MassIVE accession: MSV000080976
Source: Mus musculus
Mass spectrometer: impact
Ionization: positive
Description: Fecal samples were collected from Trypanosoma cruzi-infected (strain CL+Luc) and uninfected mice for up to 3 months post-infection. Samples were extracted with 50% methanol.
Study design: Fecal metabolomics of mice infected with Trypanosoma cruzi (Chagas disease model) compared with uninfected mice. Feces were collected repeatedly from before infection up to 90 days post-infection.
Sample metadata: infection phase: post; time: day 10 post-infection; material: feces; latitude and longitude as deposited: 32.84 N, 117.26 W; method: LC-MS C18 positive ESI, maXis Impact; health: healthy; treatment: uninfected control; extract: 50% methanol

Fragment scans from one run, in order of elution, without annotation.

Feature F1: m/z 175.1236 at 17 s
strong (>30%): 70.072
medium (5-30%): 71.056 98.066 113.076 116.076 130.103 131.024 158.096 163.000 175.124

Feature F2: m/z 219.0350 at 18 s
strong (>30%): 101.014 119.024 129.007 131.024 137.035 144.987 147.020 161.034 162.999 190.993

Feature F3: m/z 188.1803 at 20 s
strong (>30%): 72.088 84.087 100.081
medium (5-30%): 84.966 86.999 98.014 105.009 112.117 116.075 184.017

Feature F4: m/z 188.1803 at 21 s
strong (>30%): 84.087 84.967 100.080
medium (5-30%): 70.072 72.087 98.981 105.009 114.098 116.077 130.090

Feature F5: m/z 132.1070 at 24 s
strong (>30%): 86.103
medium (5-30%): 69.076 84.086
weak (<5%): 70.075 80.056 86.998 87.106 95.052 119.039

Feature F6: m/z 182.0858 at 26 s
strong (>30%): 91.060 95.055 119.055 123.049 136.081
medium (5-30%): 105.050 107.055 118.070 147.049
weak (<5%): 92.063

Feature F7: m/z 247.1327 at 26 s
strong (>30%): 72.087 84.050 84.087 86.103 116.077 147.019 195.040
medium (5-30%): 129.009 161.036 213.048

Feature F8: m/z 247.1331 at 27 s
strong (>30%): 84.051 84.087 86.102 116.075 195.042
medium (5-30%): 72.088 119.025 130.091 147.020 177.031

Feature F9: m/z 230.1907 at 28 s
strong (>30%): 100.081
medium (5-30%): 70.072 84.087 112.056 116.075 131.022 184.138 187.014 205.023 230.191

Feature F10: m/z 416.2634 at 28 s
strong (>30%): 285.170 303.181
medium (5-30%): 86.102 132.107 172.088 275.186 286.170 304.183 305.180 321.190

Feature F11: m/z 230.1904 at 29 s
strong (>30%): 100.081
medium (5-30%): 84.086 105.008 114.097 130.091 177.030 184.135 187.012 205.025 230.190

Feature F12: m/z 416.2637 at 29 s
strong (>30%): 285.170 303.180
medium (5-30%): 86.102 132.106 172.087 275.185 286.159 304.182 305.179 321.190

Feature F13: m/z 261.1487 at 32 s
strong (>30%): 84.087 86.102 132.108
medium (5-30%): 84.050 130.055 130.092 195.117 229.044 254.060 256.057

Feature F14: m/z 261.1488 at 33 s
strong (>30%): 84.087 86.102 132.107
medium (5-30%): 84.051 102.061 130.055 130.091 148.067 236.048 254.058

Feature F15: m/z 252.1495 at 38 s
strong (>30%): 137.051
medium (5-30%): 84.050 84.087 86.102 110.076 129.107 130.092 136.080 147.119 162.082

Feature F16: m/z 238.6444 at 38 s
strong (>30%): 84.087 136.081 146.066
medium (5-30%): 86.102 91.059 119.055 123.050 130.091 147.118 165.060

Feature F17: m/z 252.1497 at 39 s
strong (>30%): 136.069 137.051
medium (5-30%): 84.050 84.087 86.103 110.077 129.108 130.091 141.108 147.116

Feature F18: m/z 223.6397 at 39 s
strong (>30%): 162.060
medium (5-30%): 84.087 116.055 134.065 144.050 163.063 164.039
weak (<5%): 106.071 107.054 130.091

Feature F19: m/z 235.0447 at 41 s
strong (>30%): 134.065 160.044 162.059 174.044 177.057 188.038 192.055 210.066
medium (5-30%): 204.044 220.050

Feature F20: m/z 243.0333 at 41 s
strong (>30%): 162.060
medium (5-30%): 116.055 134.065 144.050 163.063 172.012 190.022 208.033 226.042 236.027

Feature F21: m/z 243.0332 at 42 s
strong (>30%): 162.060
medium (5-30%): 116.054 134.065 163.063 172.012 190.022 208.033 226.043 236.027 238.006

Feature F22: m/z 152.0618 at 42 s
strong (>30%): 104.055 110.040 135.035 152.062
medium (5-30%): 86.998 105.009 105.062 128.025 132.050 133.056

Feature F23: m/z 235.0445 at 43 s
strong (>30%): 134.065 160.044 162.059 177.058 188.039 192.055 210.065
medium (5-30%): 132.050 133.057 174.044

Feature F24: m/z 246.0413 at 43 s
strong (>30%): 84.051 84.087 86.102 130.092 134.065 162.060 163.063 175.124
medium (5-30%): 116.076 158.097

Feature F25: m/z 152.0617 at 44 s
strong (>30%): 110.040 135.036
medium (5-30%): 103.048 104.055 105.010 107.039 109.029 132.050 133.059 152.061

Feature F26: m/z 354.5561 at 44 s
strong (>30%): 162.060 208.049
medium (5-30%): 86.102 132.107 163.063 185.047 199.044 219.995 238.006 254.037

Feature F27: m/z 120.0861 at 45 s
strong (>30%): 91.060 103.060 105.050
medium (5-30%): 77.045 95.055 102.052 104.062 118.070 120.086
weak (<5%): 106.054

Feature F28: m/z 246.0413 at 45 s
strong (>30%): 84.087 116.077 134.065 158.097 162.060 163.063 175.123
medium (5-30%): 130.099 208.032 226.043

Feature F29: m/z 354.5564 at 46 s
strong (>30%): 162.060 208.048
medium (5-30%): 86.102 120.086 132.107 163.063 199.044 238.006 254.038 256.017

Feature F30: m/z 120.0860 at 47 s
strong (>30%): 77.045 91.060 95.055 103.060 105.051
medium (5-30%): 102.052 104.062 106.052 118.071 120.086

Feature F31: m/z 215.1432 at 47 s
strong (>30%): 70.071 72.088 116.076
medium (5-30%): 84.087 84.966 86.102 98.102 110.077 125.077 130.091

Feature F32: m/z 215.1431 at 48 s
strong (>30%): 70.072 72.088 116.076
medium (5-30%): 84.086 84.965 130.092
weak (<5%): 110.076 125.077 129.106 138.107

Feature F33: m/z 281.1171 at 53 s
strong (>30%): 120.086
medium (5-30%): 84.086 103.060 121.090 130.092 136.080 151.128 152.062 235.184
weak (<5%): 110.077

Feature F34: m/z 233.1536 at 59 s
strong (>30%): 74.067 84.086 86.103 110.076 116.076 120.086 132.107
medium (5-30%): 118.092 130.092 142.128

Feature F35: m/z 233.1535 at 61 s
strong (>30%): 74.067 84.086 86.102 116.076 130.091 132.107
medium (5-30%): 110.076 118.091 120.087 147.118

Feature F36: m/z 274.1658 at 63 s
strong (>30%): 86.102 130.093 234.956
medium (5-30%): 84.087 116.076 120.086 129.107 175.120 198.934 252.965

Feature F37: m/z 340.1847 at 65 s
strong (>30%): 110.076 136.082
medium (5-30%): 84.088 102.062 120.086 159.117 165.060 177.106 181.112 182.086

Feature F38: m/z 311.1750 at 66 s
strong (>30%): 120.086 136.081 165.059
medium (5-30%): 84.086 119.055 123.049 129.106 130.090 182.086 222.009

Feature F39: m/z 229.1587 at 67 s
strong (>30%): 128.055 146.065 202.021
medium (5-30%): 70.072 84.088 86.103 110.077 117.063 192.053 220.035

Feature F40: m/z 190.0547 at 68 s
strong (>30%): 86.102 128.054 146.064
medium (5-30%): 84.089 91.059 117.064 118.070 129.051 147.068 172.046

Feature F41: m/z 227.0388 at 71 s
strong (>30%): 128.055 146.066 220.032
medium (5-30%): 120.086 145.054 174.990 183.049 184.974 192.054 202.022

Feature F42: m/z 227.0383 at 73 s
strong (>30%): 128.055 146.065 192.055 220.033
medium (5-30%): 117.062 118.070 145.057 147.068 183.050 202.022

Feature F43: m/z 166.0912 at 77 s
strong (>30%): 103.060 120.086
medium (5-30%): 84.966 91.060 95.055 105.051 116.054 117.062 128.054 145.057

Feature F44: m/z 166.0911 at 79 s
strong (>30%): 103.060 120.086
medium (5-30%): 84.966 91.060 93.074 95.056 105.051 117.062 121.089 128.054

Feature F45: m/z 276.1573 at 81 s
strong (>30%): 234.956
medium (5-30%): 84.085 86.102 132.107 143.123 198.937 216.947 235.958 236.017 252.966

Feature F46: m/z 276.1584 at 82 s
strong (>30%): 132.108 234.956 252.967
medium (5-30%): 84.087 86.103 143.124 189.127 198.935 216.943 236.952

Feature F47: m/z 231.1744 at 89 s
strong (>30%): 70.072 84.087 86.103
medium (5-30%): 69.078 71.076 120.083 130.072 130.091 132.087 142.069

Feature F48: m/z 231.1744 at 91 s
strong (>30%): 70.072 86.102
medium (5-30%): 69.077 84.086 120.087 130.070 130.093 132.086 159.094 170.066

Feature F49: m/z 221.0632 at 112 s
strong (>30%): 108.074 185.087 186.094
medium (5-30%): 107.066 120.086 159.086 169.067 170.078 187.096 221.062

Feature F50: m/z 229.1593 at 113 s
strong (>30%): 70.072 72.087 86.103 116.077
medium (5-30%): 69.078 84.087 110.076 130.096 174.986 175.125

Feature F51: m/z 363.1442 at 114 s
strong (>30%): 260.107 304.096
medium (5-30%): 86.040 110.077 113.076 150.060 176.073 261.109 278.118 305.101

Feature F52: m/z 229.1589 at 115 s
strong (>30%): 86.102 116.076
medium (5-30%): 70.072 72.087 84.086 110.075 112.092 130.099 174.992 175.124

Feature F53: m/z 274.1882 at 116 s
strong (>30%): 234.955
medium (5-30%): 116.076 121.033 121.069 129.109 130.092 166.982 198.933 216.946 252.965

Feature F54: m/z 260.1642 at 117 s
strong (>30%): 84.051 86.103 132.107 143.123 231.022 234.956
medium (5-30%): 120.087 189.127 195.001 252.962

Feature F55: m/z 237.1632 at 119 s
strong (>30%): 234.956
medium (5-30%): 84.088 86.102 107.054 110.076 120.086 121.070 149.064 198.935 216.946

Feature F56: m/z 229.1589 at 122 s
strong (>30%): 70.072 86.103 116.076
medium (5-30%): 69.076 175.124
weak (<5%): 84.089 87.105 130.099 158.096 174.986

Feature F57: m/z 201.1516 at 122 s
strong (>30%): 158.975 174.989 176.985
medium (5-30%): 86.103 106.999 140.965 150.958 156.978 184.974 194.996

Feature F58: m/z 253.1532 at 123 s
strong (>30%): 234.955
medium (5-30%): 84.088 110.078 120.087 176.112 198.935 216.945 235.957 251.179
weak (<5%): 136.081

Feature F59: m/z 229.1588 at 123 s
strong (>30%): 70.072 86.103 116.076
medium (5-30%): 69.078 72.089 117.079 175.124
weak (<5%): 110.077 158.098 174.986

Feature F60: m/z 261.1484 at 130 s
strong (>30%): 84.050 86.103
medium (5-30%): 84.087 130.055 132.086 132.108 142.055 159.097 198.117 234.956

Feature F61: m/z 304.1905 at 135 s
strong (>30%): 74.067 86.102 100.081 132.107 145.102
medium (5-30%): 101.077 110.067 146.087 203.143 233.153

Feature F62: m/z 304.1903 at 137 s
strong (>30%): 100.081 132.107 145.102
medium (5-30%): 74.066 84.087 86.102 110.067 127.091 146.086 233.153

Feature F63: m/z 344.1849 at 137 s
strong (>30%): 86.102 110.077 116.076 136.081 196.066 231.102 342.207
medium (5-30%): 91.061 147.117 201.128

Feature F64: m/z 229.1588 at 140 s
strong (>30%): 70.072 72.087 86.102 116.076
medium (5-30%): 84.087
weak (<5%): 69.077 71.073 110.076 117.079 130.090

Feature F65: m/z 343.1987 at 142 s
strong (>30%): 70.073 86.103 110.077 116.076 136.081 147.117 239.143 309.151
medium (5-30%): 72.087 231.103

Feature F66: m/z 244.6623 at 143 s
strong (>30%): 72.088 84.050 84.087 86.102 130.091 147.117 156.085 182.068
medium (5-30%): 102.060 129.107

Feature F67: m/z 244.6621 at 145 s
strong (>30%): 72.087 84.050 84.087 86.103 129.107 130.092 147.119 182.070
medium (5-30%): 151.051 156.085

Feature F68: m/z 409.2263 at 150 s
strong (>30%): 86.102 120.086 129.107 136.081 201.127 204.139
medium (5-30%): 84.050 102.061 130.092 133.066

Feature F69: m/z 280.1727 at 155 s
strong (>30%): 84.087 86.102 137.065 175.128 193.138 238.159 280.170
medium (5-30%): 109.081 120.087 177.143

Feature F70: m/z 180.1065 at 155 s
strong (>30%): 103.060 120.086 160.046
medium (5-30%): 91.060 104.055 105.053 132.049 135.036 161.051 174.989

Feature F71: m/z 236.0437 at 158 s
strong (>30%): 162.060
medium (5-30%): 116.055 134.065 144.049 161.052 178.054 202.020 210.048 220.032 228.059

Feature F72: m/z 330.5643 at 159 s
strong (>30%): 162.060 282.032
medium (5-30%): 163.063 202.022 210.048 220.032 238.043 254.038 256.053 264.022

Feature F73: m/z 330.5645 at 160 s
strong (>30%): 162.060 282.032
medium (5-30%): 163.063 202.022 210.049 220.032 238.043 254.038 256.053 264.022

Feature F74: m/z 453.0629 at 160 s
strong (>30%): 264.022 282.032
medium (5-30%): 162.060 208.066 238.042 246.013 256.052 283.036 300.043 453.063

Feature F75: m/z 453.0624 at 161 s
strong (>30%): 162.060 264.022 282.032
medium (5-30%): 129.107 244.132 244.169 246.013 256.054 283.036 300.043

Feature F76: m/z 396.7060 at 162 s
strong (>30%): 70.072 84.051 86.102 110.076 120.086 136.080 162.061 187.112 195.080 289.145

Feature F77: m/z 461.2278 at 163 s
strong (>30%): 86.103 102.060 132.107 162.060 173.097 173.135 187.149 201.127 243.136 245.116

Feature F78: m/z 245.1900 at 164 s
strong (>30%): 86.103 162.060
medium (5-30%): 84.087 120.086 130.092 144.049 210.048 220.034 228.059 238.044

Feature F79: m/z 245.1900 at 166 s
strong (>30%): 86.103 162.059
medium (5-30%): 84.087 120.086 130.091 144.050 155.123 209.100 210.048 228.057

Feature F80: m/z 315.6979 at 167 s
strong (>30%): 84.087 86.103 110.076 116.076 129.107 130.092 147.117
medium (5-30%): 70.071 120.085 136.081

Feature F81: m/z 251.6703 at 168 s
strong (>30%): 84.051 84.086 86.103 110.076 130.092
medium (5-30%): 120.087 129.107 147.118 234.958 249.164

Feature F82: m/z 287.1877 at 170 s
strong (>30%): 84.087 86.102 110.077 116.076 129.107 130.091 143.124 214.102 217.109
medium (5-30%): 147.118

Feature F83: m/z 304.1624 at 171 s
strong (>30%): 84.087 86.103 110.076 120.086 129.108 157.138
medium (5-30%): 130.091 147.118 175.124 221.109

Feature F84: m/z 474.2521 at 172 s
strong (>30%): 86.103 136.081 229.159
medium (5-30%): 70.072 129.107 147.118 185.171 201.128 213.166 289.144

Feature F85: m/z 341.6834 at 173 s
strong (>30%): 86.103 110.077
medium (5-30%): 127.093 129.107 136.081 141.107 156.081 186.128 306.123 324.132

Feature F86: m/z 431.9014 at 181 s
strong (>30%): 86.103 134.066 136.081 177.107 187.112 195.081 201.127 221.096 244.062 289.143

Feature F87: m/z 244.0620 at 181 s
strong (>30%): 86.102 238.045
medium (5-30%): 84.087 91.060 120.086 129.108 130.093 146.066 220.033 227.090

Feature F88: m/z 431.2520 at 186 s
strong (>30%): 86.102 110.077 129.108 159.097 173.097 173.133 201.092 229.159
medium (5-30%): 72.088 201.128

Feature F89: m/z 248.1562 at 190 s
strong (>30%): 155.123 225.095
medium (5-30%): 84.087 107.055 112.117 113.076 120.062 131.054 210.072 226.098

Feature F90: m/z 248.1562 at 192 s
strong (>30%): 155.123 225.095
medium (5-30%): 84.087 107.055 112.117 113.076 120.062 131.055 210.072 226.099

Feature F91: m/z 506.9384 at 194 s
strong (>30%): 86.102 136.081 177.107 195.081 221.096 257.117 289.144 317.138 342.170 374.196

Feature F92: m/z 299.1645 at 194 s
strong (>30%): 120.086
medium (5-30%): 86.103 103.060 110.076 121.090 143.122 159.097 175.123 231.117 241.043

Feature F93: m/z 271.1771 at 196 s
strong (>30%): 107.055 112.117 150.072 155.123 191.075
medium (5-30%): 84.087 121.070 135.050 163.081 165.096

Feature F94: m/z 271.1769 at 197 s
strong (>30%): 107.054 112.118 150.073 155.123 191.076
medium (5-30%): 84.087 121.070 135.049 163.080 165.097

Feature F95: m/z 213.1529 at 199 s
strong (>30%): 135.122
medium (5-30%): 79.061 91.060 93.075 107.091 133.107 136.125
weak (<5%): 83.056 105.050 149.137

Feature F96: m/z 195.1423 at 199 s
strong (>30%): 135.123
medium (5-30%): 79.061 91.060 93.076 105.050 105.075 107.055 107.091 133.107 147.070

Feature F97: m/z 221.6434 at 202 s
strong (>30%): 107.055
medium (5-30%): 108.058 162.060 206.122
weak (<5%): 72.088 100.081 105.050 121.070 207.125

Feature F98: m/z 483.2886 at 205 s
strong (>30%): 86.102 120.086 136.081 169.137 185.097 187.149 197.133 294.185 296.128 481.263

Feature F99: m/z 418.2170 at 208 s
strong (>30%): 130.070 132.087 159.097 170.065
medium (5-30%): 86.102 120.086 177.108 195.080 221.096 289.144

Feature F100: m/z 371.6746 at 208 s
strong (>30%): 86.103 110.077 120.086 153.070 217.138
medium (5-30%): 84.087 197.134 215.144 243.137 245.131

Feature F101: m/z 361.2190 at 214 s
strong (>30%): 86.103 110.077 289.165
medium (5-30%): 84.051 120.086 166.066 229.160 234.127 251.154 290.169

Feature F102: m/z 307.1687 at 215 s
strong (>30%): 136.081 138.096 164.075
medium (5-30%): 124.081 137.084 152.076 165.078
weak (<5%): 122.066 139.100 182.087

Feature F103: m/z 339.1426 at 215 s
strong (>30%): 86.103 116.075 120.086 143.123 245.109
medium (5-30%): 110.076 121.089 208.054 228.108 254.113

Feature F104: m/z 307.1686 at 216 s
strong (>30%): 136.081 138.097 164.076
medium (5-30%): 110.077 124.081 137.085 139.100 152.077 165.078 180.106

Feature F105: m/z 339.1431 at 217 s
strong (>30%): 70.072 86.103 116.077 120.086 245.108 254.115
medium (5-30%): 110.076 121.090 190.044 251.109

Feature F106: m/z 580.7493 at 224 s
strong (>30%): 86.103 110.076 120.085 176.096 263.143 289.179
medium (5-30%): 116.076 136.081 217.138 317.175

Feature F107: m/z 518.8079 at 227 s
strong (>30%): 86.102 116.076 118.091 120.086 140.076 211.149 231.175 263.144
medium (5-30%): 147.118 259.169

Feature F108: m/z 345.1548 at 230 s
strong (>30%): 273.135 345.155
medium (5-30%): 86.102 120.087 159.100 274.137 287.148 299.106 309.091 327.100

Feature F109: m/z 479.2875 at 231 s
strong (>30%): 116.075 120.086 187.149
medium (5-30%): 86.103 173.133 215.143 221.133 263.143 279.173 356.248

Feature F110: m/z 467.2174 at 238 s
strong (>30%): 467.218
medium (5-30%): 110.077 156.082
weak (<5%): 86.102 120.086 159.096 187.149 215.144 452.195 465.243

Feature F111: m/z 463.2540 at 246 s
strong (>30%): 391.233 463.254
medium (5-30%): 110.076 120.087 156.082 392.237
weak (<5%): 86.102 150.064 326.176 344.177

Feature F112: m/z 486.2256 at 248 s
strong (>30%): 86.102 120.086 138.097 168.070 233.169 261.164 345.149 349.143 484.304
medium (5-30%): 182.086

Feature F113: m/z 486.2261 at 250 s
strong (>30%): 86.103 120.086 138.097 168.071 233.170 261.164 345.148 349.143 484.305
medium (5-30%): 116.076

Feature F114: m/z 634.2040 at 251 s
strong (>30%): 536.237 537.240
medium (5-30%): 534.219 538.238 554.249
weak (<5%): 518.228 522.248 535.226 539.237 555.248

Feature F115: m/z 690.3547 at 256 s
strong (>30%): 86.102 120.086 199.185 227.181 541.302
medium (5-30%): 110.077 263.143 279.175 536.236 552.210

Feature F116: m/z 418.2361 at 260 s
strong (>30%): 116.075 120.086 295.148
medium (5-30%): 181.137 240.165 294.139 296.155 319.228 333.075 375.084

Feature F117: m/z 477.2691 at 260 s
strong (>30%): 405.248 477.269
medium (5-30%): 351.187 369.199 406.252
weak (<5%): 120.087 225.166 247.089 352.194 407.254

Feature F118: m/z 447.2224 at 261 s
strong (>30%): 375.202 447.222
medium (5-30%): 110.076 120.087 137.064 159.122 351.186 369.069 376.206 387.076
